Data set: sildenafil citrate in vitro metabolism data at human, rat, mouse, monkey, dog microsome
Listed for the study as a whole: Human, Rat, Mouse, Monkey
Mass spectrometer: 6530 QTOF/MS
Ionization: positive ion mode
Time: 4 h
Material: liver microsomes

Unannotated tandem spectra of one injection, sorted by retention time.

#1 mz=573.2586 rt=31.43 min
100.0481 3
114.0715 2
198.9417 1
223.1035 1
253.1152 5
255.3077 1
271.1113 6
282.1021 3
309.0453 4
310.8199 2
319.1688 1
332.0006 1
343.1416 29
344.1383 1
345.4108 1
394.8462 2
400.2081 3
401.8300 2
408.1022 4
414.1808 2
447.2173 2
471.7614 1
485.1932 7
501.2314 15
502.2453 7
503.2616 2
569.5001 1
573.2604 100

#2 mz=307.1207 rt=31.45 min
102.0463 8
105.0353 7
105.0693 14
106.9914 13
116.0603 14
118.0399 10
120.9535 12
133.0676 12
133.9956 18
134.0598 13
136.9266 9
145.0689 9
146.0351 71
147.0415 25
158.9317 9
161.0600 51
162.0593 20
173.0033 10
174.0308 17
189.0570 31
190.0627 14
202.0280 78
202.9097 13
214.0186 10
214.0523 12
217.0535 100
218.0555 45
229.0459 8

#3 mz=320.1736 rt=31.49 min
100.0453 92
100.9480 14
102.9620 23
107.0338 100
117.0765 9
121.9637 62
125.0611 36
126.9363 13
127.0317 99
128.9462 62
132.9163 22
135.0822 68
136.9204 36
137.0895 26
138.9096 12
140.9056 13
140.9582 55
155.8998 52
156.9631 9
172.1219 23
177.0549 54
177.1311 33
186.9316 20
190.8774 39
199.9286 13
202.9148 49
220.9222 29
229.0342 26

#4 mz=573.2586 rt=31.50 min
100.0506 2
123.0852 1
189.0132 1
255.9228 4
268.1516 1
271.1129 2
271.9408 3
317.1779 1
325.1383 5
326.1713 1
343.1382 49
344.0392 2
344.1452 6
344.2532 2
369.1464 1
386.8734 1
413.1652 1
443.2160 2
454.3482 2
486.2039 3
487.1953 2
501.2359 13
501.8372 1
502.2314 4
503.2421 1
565.9401 3
566.7373 2
573.2522 100

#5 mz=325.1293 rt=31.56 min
102.9898 21
103.0284 7
107.0845 5
117.0689 15
123.0848 21
126.8862 6
126.9872 38
127.1183 5
131.0708 12
136.0613 23
138.9318 20
144.9633 8
150.9615 16
153.9577 20
157.9606 35
162.9057 37
178.9320 4
186.9094 16
190.1672 24
195.0478 23
196.9721 10
202.9072 100
205.8817 35
208.9193 10
237.0333 13
253.1732 22
264.8674 6
310.9034 41

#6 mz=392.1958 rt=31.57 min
100.0601 21
100.9552 100
104.9962 18
117.0580 24
117.8668 29
122.9602 24
123.0828 23
126.9831 15
129.0177 18
131.9722 14
136.0613 27
136.9371 25
147.1145 21
170.9180 15
172.8842 77
178.0204 26
178.9182 44
182.9649 16
204.8964 26
213.0033 33
227.1011 18
234.9490 25
235.8948 49
262.8822 17
274.8318 23
298.9375 19
358.0102 17
365.1467 30

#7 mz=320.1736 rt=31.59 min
100.0452 60
101.9763 16
102.8549 11
104.9584 36
105.0638 55
109.9654 100
110.9648 22
115.9331 92
119.0770 10
122.9870 23
124.9393 40
125.0566 24
130.9556 68
143.9231 21
159.8914 22
161.0626 50
169.0939 13
171.9574 26
178.9505 34
186.9083 32
188.9240 31
196.9618 60
198.9370 27
200.9286 48
201.9214 12
202.9043 48
224.8788 10
277.0748 49

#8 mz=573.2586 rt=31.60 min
110.0725 2
150.9679 2
182.0867 2
224.0618 1
256.9870 2
267.1224 1
271.9812 1
321.9326 1
325.1184 5
336.1242 6
339.0945 2
343.1393 13
343.8436 1
344.1303 6
345.1555 4
392.0899 2
414.1779 1
429.2303 2
485.2233 2
486.1935 2
501.2291 10
502.1231 1
502.2268 2
503.2369 2
505.9123 1
517.2264 2
529.2279 2
573.2611 100

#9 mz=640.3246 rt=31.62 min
100.0471 100
102.0894 18
127.0806 27
133.0926 37
133.1175 19
136.0632 35
137.0599 41
138.0599 31
167.0834 56
170.1098 36
185.0304 58
251.1296 13
265.1552 11
363.1652 12
364.1530 28
368.8602 13
377.9994 42
379.1794 26
402.9690 87
403.0536 14
404.2154 29
477.7737 14
481.2361 12
497.0446 11
517.0531 16
538.1871 29
561.1852 14
611.2821 38

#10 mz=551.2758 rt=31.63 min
100.0501 100
111.0713 8
123.0801 18
155.0667 42
186.9855 32
193.1229 24
193.7910 7
211.0895 16
218.1669 8
234.8177 6
255.9111 21
332.8519 12
343.8465 10
351.8305 17
368.1578 10
383.2760 13
386.1603 7
392.3641 13
398.9363 6
403.7521 6
407.7785 10
419.1356 51
433.2310 32
436.2296 10
470.7053 10
483.5117 7
496.2795 15
535.3281 28

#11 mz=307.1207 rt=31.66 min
101.0408 6
103.0477 13
103.9972 15
107.0683 10
118.0419 43
119.0130 6
121.0489 9
128.9381 7
131.0533 6
133.0654 17
133.9980 18
144.0478 12
145.0258 8
145.0684 6
146.0394 22
150.9551 7
159.0358 5
160.0519 12
161.0610 63
162.0698 7
174.0286 19
189.0546 15
202.0276 66
202.9136 10
217.0489 100
218.0518 7
229.0490 14
294.8685 9

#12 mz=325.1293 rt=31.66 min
114.9264 21
120.1400 4
128.9560 16
140.9237 15
151.0710 28
153.0302 19
155.8736 12
157.1854 4
161.1004 6
169.8708 7
170.8699 29
170.9137 4
171.0344 5
171.8734 4
172.9420 11
175.0691 24
178.0453 16
178.9548 13
185.1099 24
194.8926 6
196.9657 10
198.9364 6
200.9145 18
202.9044 100
208.9107 13
215.8991 4
288.9916 4
303.7644 6

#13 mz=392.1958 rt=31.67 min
100.0485 100
112.0074 8
123.0817 87
141.0137 13
155.0435 40
155.1889 13
160.8946 31
171.0833 19
187.9763 13
190.9262 15
201.9529 70
206.9149 12
216.9219 35
217.0501 56
217.8693 43
218.8626 27
225.9366 27
226.8453 78
232.8751 23
243.8659 17
246.9156 35
253.0139 10
256.8414 34
262.9368 58
274.8649 13
281.8788 18
334.9237 36
338.0657 8

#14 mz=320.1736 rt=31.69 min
100.0469 100
102.9442 26
104.0689 6
107.0891 10
118.9894 7
129.0362 30
133.0522 19
133.8796 23
133.9712 35
140.9573 15
142.9525 26
145.9052 34
146.1077 34
147.0447 11
154.8836 9
154.9167 7
168.0224 41
171.1430 28
176.9078 18
183.7967 7
185.0538 36
187.0706 28
198.8866 12
203.2282 16
244.8891 9
249.1365 9
295.1754 6
316.6927 6

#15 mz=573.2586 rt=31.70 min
123.0440 4
127.0510 3
135.0778 3
199.0515 2
209.1149 3
211.1022 3
251.9219 2
253.1095 5
259.1370 2
271.1147 9
272.1146 3
301.0634 3
309.1695 2
325.1261 3
343.1421 18
343.2036 7
344.1396 6
345.2880 1
346.1438 2
377.8426 2
393.8993 2
407.3021 3
430.1968 1
485.2161 2
501.2422 13
502.2455 5
567.2854 2
573.2543 100

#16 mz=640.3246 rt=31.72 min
100.0433 100
100.1304 10
130.1048 24
131.1647 10
136.0631 9
143.0682 13
155.1324 5
157.1565 8
171.0581 21
174.0502 10
175.1185 25
176.0942 14
201.1069 22
252.9669 5
260.1134 11
286.1373 32
312.0592 18
358.4420 7
361.1130 5
393.0985 23
435.7944 5
457.7192 5
461.7702 22
475.1790 7
552.2546 6
573.2708 47
618.8674 14
623.4763 6

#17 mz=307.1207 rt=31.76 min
103.0586 16
105.0249 13
115.9935 17
118.0395 12
118.9184 9
122.9486 10
131.0481 19
133.0654 35
134.0014 17
135.0045 12
143.9194 12
146.0317 16
146.9687 11
147.0391 10
155.8905 14
159.0463 9
160.0544 10
161.0580 81
162.0643 18
174.0363 18
182.0677 8
189.0543 62
202.0265 21
217.0514 100
218.0490 11
219.0558 10
255.0663 18
300.8340 9

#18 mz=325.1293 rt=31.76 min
108.9662 33
109.0356 10
116.9639 14
126.8705 12
126.9398 16
127.8738 13
128.9602 20
136.9269 11
138.9196 13
142.9424 13
143.1433 8
149.8862 46
156.0429 15
160.9587 24
170.8659 100
172.8652 12
176.8882 25
194.9141 17
196.9485 68
196.9886 22
202.9053 18
204.0526 12
204.8811 64
208.9610 34
220.9224 62
242.9445 25
262.8857 11
293.8908 37

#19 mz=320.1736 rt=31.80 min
100.0548 56
101.0508 23
101.9463 11
102.9820 19
107.0842 26
109.0303 83
112.9657 27
119.0831 44
132.9236 40
132.9938 34
133.0258 43
139.9169 23
141.9121 20
142.9131 70
144.9164 81
147.0296 22
158.0196 100
163.9037 55
170.9397 12
177.8561 40
184.9024 23
196.9643 26
202.9146 27
218.0369 27
235.1278 16
270.1615 19
277.7359 16
288.3536 11

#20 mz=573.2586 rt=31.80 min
181.0880 2
244.9554 1
258.9160 3
267.1109 2
271.1276 7
300.8199 1
334.1394 2
343.1382 33
343.4232 1
344.1230 2
344.1665 1
345.1474 5
349.0899 2
349.1213 1
349.7857 2
371.1289 2
413.1721 2
429.2048 1
430.3831 1
430.7326 1
484.0964 1
486.2106 3
501.2336 10
501.3259 1
502.0400 1
502.2406 5
569.8839 2
573.2562 100

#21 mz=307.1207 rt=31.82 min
100.0462 21
103.0514 22
105.0325 12
105.0727 23
115.0525 21
118.0372 30
120.9498 16
130.0777 17
133.0643 55
134.0000 24
134.0806 10
134.9663 10
135.0070 25
143.0447 13
145.0965 26
146.0388 89
147.0403 22
160.0538 21
161.0608 78
166.9298 24
173.0614 26
174.0334 12
189.0548 34
190.0609 39
202.0230 90
202.9116 11
203.0306 18
217.0504 100

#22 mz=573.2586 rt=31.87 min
133.0892 4
154.0632 2
165.0579 2
183.0717 3
253.1060 3
271.1201 4
277.0782 1
286.9896 4
313.1429 4
315.1292 2
326.1333 2
343.1358 53
343.3625 1
344.1537 3
371.9772 3
394.2029 3
395.1013 1
406.0489 1
413.1861 8
457.2021 2
485.1715 2
501.2389 11
502.2411 9
573.2590 100

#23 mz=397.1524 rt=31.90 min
100.0469 36
105.0663 52
112.0485 74
113.0628 48
123.0759 41
131.0847 61
148.9987 23
154.1255 69
159.1147 49
161.0351 28
182.9132 30
185.9353 12
193.8840 100
193.9515 15
194.8815 55
195.1050 40
195.1385 13
202.8958 41
205.9064 22
207.8334 12
248.1487 36
261.8979 13
269.9702 26
270.0182 11
299.8550 35
307.8428 45
307.8888 12
320.8732 38

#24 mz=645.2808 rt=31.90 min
104.0493 11
109.0414 3
180.1697 3
199.0829 6
214.0759 12
249.8117 3
320.0685 6
325.1193 6
326.1278 11
337.8333 4
343.1444 16
344.1276 6
366.8315 11
383.9433 7
399.1437 11
415.1457 4
418.1827 3
430.9587 3
442.8683 4
482.9250 10
485.0938 5
510.7685 6
541.7029 5
573.2659 57
573.5181 5
574.2597 17
575.2545 28
645.2783 100

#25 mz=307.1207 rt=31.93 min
100.9503 10
101.0403 12
105.0637 8
118.0439 20
128.9488 9
129.9600 15
133.0686 9
133.9967 9
145.0626 17
146.0373 24
147.0445 32
154.9540 6
156.9799 16
160.0534 6
161.0608 78
162.0602 15
174.0304 14
189.0515 31
191.0554 9
193.0517 11
202.0278 61
202.8997 16
203.0348 8
204.0266 10
217.0529 100
218.0554 26
229.0771 8
244.9574 16

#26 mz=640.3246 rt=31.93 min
100.0479 100
101.1293 6
115.0894 9
129.1059 3
136.0638 26
149.0659 15
151.1141 9
181.1299 11
202.8706 3
211.0983 18
215.0845 9
231.0673 9
269.1204 5
271.1536 6
299.6949 4
312.8778 12
365.0971 10
400.8282 3
444.6581 6
458.2308 7
475.9803 5
477.7800 5
491.1807 4
520.8125 5
561.2908 4
562.3029 18
563.3608 3
573.2628 4

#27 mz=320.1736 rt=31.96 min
100.0460 98
100.9535 9
101.0617 26
116.0311 26
125.0629 100
132.9670 67
142.9069 18
154.9571 8
156.1779 21
168.9340 15
172.9218 62
182.9276 57
186.0902 12
186.1234 8
187.0461 39
198.9359 57
200.0403 15
202.9146 14
203.1645 13
226.9219 21
228.8794 7
251.9799 28
258.0648 8
287.1331 8
298.3503 11
301.0880 33
304.1139 8
305.9867 13

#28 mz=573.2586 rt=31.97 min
113.0603 1
133.0911 1
197.9984 3
221.0086 2
245.1466 6
271.1178 6
272.1230 2
289.1329 2
314.8734 1
325.1190 7
343.1402 37
344.1608 2
355.2060 4
367.2398 2
368.8606 2
413.1733 2
433.7690 2
450.8569 3
454.8251 1
470.8394 2
485.1855 3
501.2298 19
502.2419 2
503.1469 2
503.2349 3
543.2990 2
545.6075 2
573.2557 100

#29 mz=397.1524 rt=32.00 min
101.9443 71
111.0782 17
118.0926 12
141.0524 31
158.8892 36
159.1153 15
163.1115 10
171.1167 32
181.9521 77
184.9140 16
188.8922 26
188.9163 15
200.9411 10
202.9068 82
220.9218 32
228.8795 14
232.8735 20
235.9180 35
242.9218 32
245.8726 12
258.9061 100
260.8851 24
272.8712 64
276.9087 13
300.8903 43
301.0452 44
320.8695 18
330.8982 17

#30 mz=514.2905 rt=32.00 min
105.0655 70
117.0549 82
120.0455 100
120.0911 32
133.8770 23
136.0576 37
142.9529 32
184.9563 29
219.0684 39
238.9134 60
248.9919 25
264.9277 73
307.1538 34
322.9974 52
329.9808 25
341.1755 24
346.8351 29
353.1133 30
365.1426 22
373.0982 23
378.2214 33
389.9499 37
395.8201 29
397.1553 47
397.8342 45
419.2297 57
420.0930 17
460.2886 20

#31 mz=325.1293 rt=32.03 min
106.9253 57
106.9650 8
117.0759 13
126.9806 8
129.0629 13
136.8749 12
138.9075 17
138.9673 7
139.1158 8
139.9241 36
140.9090 17
144.9203 44
147.0187 27
153.0152 24
156.9666 17
160.9717 20
161.0141 8
162.0914 24
171.8660 24
172.8537 19
182.1236 10
194.9698 14
196.9642 25
199.1057 19
202.9069 100
209.8719 15
220.9203 35
282.8898 17

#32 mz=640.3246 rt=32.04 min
100.0486 100
100.9310 6
102.9246 7
104.1259 7
129.0999 26
136.0638 43
143.0688 46
171.1162 8
176.9141 22
224.1057 15
254.7268 7
271.1177 36
273.0192 14
283.1187 31
335.7512 5
395.1878 20
411.2975 10
411.4250 7
420.1451 6
448.9179 40
496.7780 12
507.2218 26
508.2358 14
540.5140 20
552.0576 10
567.2816 6
584.3998 6
607.0316 41

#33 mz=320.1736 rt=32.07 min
100.0480 100
101.0596 80
108.9991 23
112.9577 46
120.9473 25
125.0587 85
126.9156 25
130.9702 31
132.9207 23
137.0622 72
140.0515 8
140.8134 33
140.9626 23
144.9345 34
163.8311 22
176.0644 10
176.9669 85
202.0256 33
202.9011 67
223.7874 8
227.0635 36
268.9745 11
286.0590 9
288.7227 13

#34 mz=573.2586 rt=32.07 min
138.0168 2
141.0647 4
165.0537 5
166.0610 2
173.0555 1
253.0992 2
263.1475 1
271.1248 9
325.1246 6
342.1297 1
343.1391 15
344.1494 3
344.9798 2
353.2780 1
370.8171 1
375.0470 2
377.7512 2
393.1870 3
414.7571 1
423.8431 1
429.2202 1
443.0772 1
501.2338 24
501.3337 1
502.2367 5
527.9841 1
557.4688 1
573.2551 100

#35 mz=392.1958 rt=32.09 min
100.0476 75
100.0751 14
115.0551 27
119.0548 24
122.0614 23
130.1741 13
136.0607 36
139.0597 100
161.0594 23
163.0507 32
167.0838 33
175.1115 21
176.9093 11
186.0691 24
196.8933 55
205.8874 36
212.9057 32
213.8559 36
224.8521 16
226.8581 40
232.1841 12
232.8685 90
244.9472 12
248.9140 44
254.9479 12
256.8245 73
268.8427 25
374.0665 10

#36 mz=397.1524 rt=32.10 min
109.0667 49
109.1012 10
119.0467 77
119.0783 27
146.9526 23
152.0758 40
153.0717 9
156.0452 30
156.0694 9
156.1974 9
157.1007 51
177.8930 10
181.0073 19
204.9605 30
206.2503 9
209.0820 92
210.8734 11
230.8372 46
242.9516 13
258.0370 12
265.1086 9
274.8325 14
278.9088 9
290.1739 54
303.8141 8
311.7057 9
319.8553 100
325.1187 52

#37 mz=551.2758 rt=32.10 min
100.0490 47
101.0497 21
162.0929 23
164.1786 4
187.0654 19
233.1162 21
234.0158 4
237.1061 29
238.9108 22
257.0665 16
257.8952 22
257.9671 4
296.1535 11
337.8143 18
339.1337 18
347.1543 5
374.8485 7
381.9314 26
384.9392 12
400.0074 12
400.8521 4
470.2615 9
477.4047 5
483.4100 100
483.5589 4
483.6697 11
486.7960 4
499.5159 5

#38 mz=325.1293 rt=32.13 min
104.9590 35
118.0498 14
123.0092 49
123.0813 85
126.9702 30
127.8787 66
130.9950 49
134.9581 75
137.9862 24
140.0002 19
154.8728 86
161.0425 32
161.0823 17
175.8893 52
177.8852 96
178.9474 67
180.9411 29
184.8963 96
185.1907 14
189.0191 54
189.1209 24
199.0611 26
202.9084 100
208.9192 63
244.8656 67
262.8956 27
264.8781 27
290.7397 13

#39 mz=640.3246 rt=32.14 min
100.0517 100
100.1098 9
101.0565 10
113.0568 16
121.0813 13
123.0379 5
129.1073 28
136.0605 15
137.0554 5
157.1018 5
175.0330 6
240.9502 6
271.0010 12
280.1326 22
305.1621 13
312.8994 5
352.1778 29
352.2397 5
360.1895 27
428.0412 47
431.8459 14
471.8301 7
486.8120 13
514.0422 23
550.2137 10
573.2335 5
579.3533 6
599.2812 5

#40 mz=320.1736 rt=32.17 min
100.0510 100
101.0476 6
110.9750 10
111.0758 13
112.0755 5
112.1057 3
112.9687 6
121.1114 5
125.0592 5
125.9387 10
128.9659 19
132.9597 28
133.0297 10
133.9651 3
140.9574 7
147.1462 4
160.9010 11
171.0765 14
177.0575 13
188.9292 10
188.9932 3
189.0676 6
202.9090 64
214.0235 12
222.1629 3
239.9740 6
244.8743 5

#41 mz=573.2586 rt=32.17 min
158.1034 1
181.0911 1
193.0849 1
255.7337 1
271.1221 6
272.1111 2
291.1877 2
309.1757 1
325.1360 2
334.9080 2
343.1401 26
344.1447 4
345.1371 2
365.7538 4
378.1598 1
424.7607 2
425.8014 1
429.2279 2
463.8840 1
485.2038 3
501.2411 14
501.4624 2
502.2339 2
503.2211 2
525.2874 3
556.1146 1
568.9426 1
573.2549 100

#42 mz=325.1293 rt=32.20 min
103.0586 34
118.0329 54
120.0941 14
121.1016 11
124.8876 9
125.8736 12
136.9341 18
138.0861 44
139.8796 12
139.9083 26
146.9349 9
149.9403 35
154.8755 20
155.0647 8
160.9355 13
163.1109 9
163.9304 11
170.9949 13
195.9126 8
202.9114 100
203.2107 16
205.2493 27
205.8793 8
210.8787 25
215.8200 22
261.0667 29
272.9218 29
298.8257 18

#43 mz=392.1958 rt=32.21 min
107.9736 11
122.0261 42
136.0696 65
138.9703 13
139.1214 15
143.0340 34
150.0217 15
150.1412 67
162.0703 21
170.0209 17
170.9388 39
180.9745 47
185.0946 14
188.8993 100
189.0730 9
196.9604 85
197.8545 22
198.0540 35
201.1283 75
204.9210 16
206.0147 41
225.9914 25
226.9515 11
227.8898 25
228.8949 15
233.0352 22
242.8863 21
256.8837 31

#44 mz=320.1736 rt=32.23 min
100.0512 100
100.1138 6
124.0313 12
124.9558 42
140.9850 13
141.0087 7
142.0753 16
149.0539 12
149.9569 13
150.9619 9
159.1156 9
160.1111 6
161.0599 15
181.1562 12
184.8850 8
186.9064 6
187.9298 9
198.9259 12
201.0614 40
202.0820 15
202.9054 29
203.0265 10
220.9227 44
220.9692 6
222.9070 6
227.0847 13
243.0637 7
284.9575 6

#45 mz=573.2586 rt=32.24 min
100.0471 4
120.0794 2
138.0658 2
181.0476 2
197.0782 2
251.1169 5
254.1043 1
267.0632 5
271.1121 7
286.9269 2
292.8738 3
326.8620 4
331.9198 2
343.1399 53
344.0357 1
344.1389 3
345.9290 1
394.8961 3
404.8517 2
429.2103 3
487.1909 3
501.2348 17
502.0088 1
502.2412 9
567.7891 2
568.5111 1
569.0347 1
573.2565 100

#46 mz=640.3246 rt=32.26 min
100.0476 100
100.1032 10
101.0430 57
110.0690 19
120.0854 88
123.0478 16
124.8737 10
136.0657 81
172.1568 10
177.0816 30
214.8313 8
227.0981 15
286.1848 26
318.0452 54
331.0821 42
380.0315 33
380.3071 9
382.7043 11
385.0952 52
420.8773 9
445.3214 16
492.1547 10
507.1875 17
539.1111 12
557.3533 9
573.2408 39
589.8477 10
594.5652 10

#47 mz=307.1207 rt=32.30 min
101.0606 22
103.0575 6
109.0492 9
118.0415 12
129.0877 14
131.0547 7
133.0678 21
133.9958 7
136.0658 9
139.9650 7
146.0364 26
147.0423 24
147.9913 11
150.9148 8
150.9558 6
161.0573 64
162.0652 20
174.0276 8
188.9054 8
189.0595 35
199.0473 10
202.0295 37
203.0267 9
217.0520 100
218.0592 17
219.0554 6
220.9236 17
241.0487 7

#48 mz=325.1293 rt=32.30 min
102.9271 20
104.9619 52
107.0880 40
111.0838 35
111.8987 45
111.9710 23
116.0421 9
122.9325 30
127.8751 100
131.9171 25
138.9614 41
139.0781 34
147.8873 9
155.8712 10
170.0496 10
170.8699 12
175.1062 37
175.9229 10
176.8863 33
192.9564 98
199.0717 34
202.9067 49
203.0491 9
216.1427 35
232.8636 34
239.1040 20
262.7679 10
316.7181 11

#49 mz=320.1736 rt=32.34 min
100.0473 100
101.0581 21
101.1412 8
102.1264 9
109.0622 23
112.8769 14
114.9872 16
116.9203 23
120.9479 7
121.0981 16
123.9324 10
128.9420 7
130.0747 5
134.9423 14
142.9955 9
151.0110 17
154.9289 24
156.9552 15
167.0836 25
169.8689 11
171.8721 8
173.2119 6
177.0509 16
179.9332 7
181.9525 8
189.0597 6
202.9079 44
221.0764 9

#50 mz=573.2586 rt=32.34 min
101.0710 3
109.0317 1
171.1012 1
179.1083 1
185.1154 2
191.1145 2
271.1233 2
274.1100 2
311.1913 2
325.1334 3
327.1681 3
329.9633 1
343.1360 36
343.8449 2
344.1367 5
344.7462 2
344.7847 2
345.1124 4
358.7866 3
392.8399 2
406.9481 2
432.2051 2
501.2451 6
502.2496 6
502.6150 2
530.2361 2
570.7802 2
573.2576 100

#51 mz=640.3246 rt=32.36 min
100.0487 100
101.0542 43
102.0710 23
120.0793 22
136.0634 42
137.0681 14
153.0531 18
175.1795 10
184.9587 19
223.0372 8
230.0706 12
238.1075 19
300.1862 18
309.2063 32
318.0797 8
338.2500 9
354.7811 26
357.0014 10
374.8327 23
396.7937 16
409.8329 8
425.8938 24
426.6777 8
509.2296 9
519.2221 14
531.9705 19
572.3148 11
576.2476 28
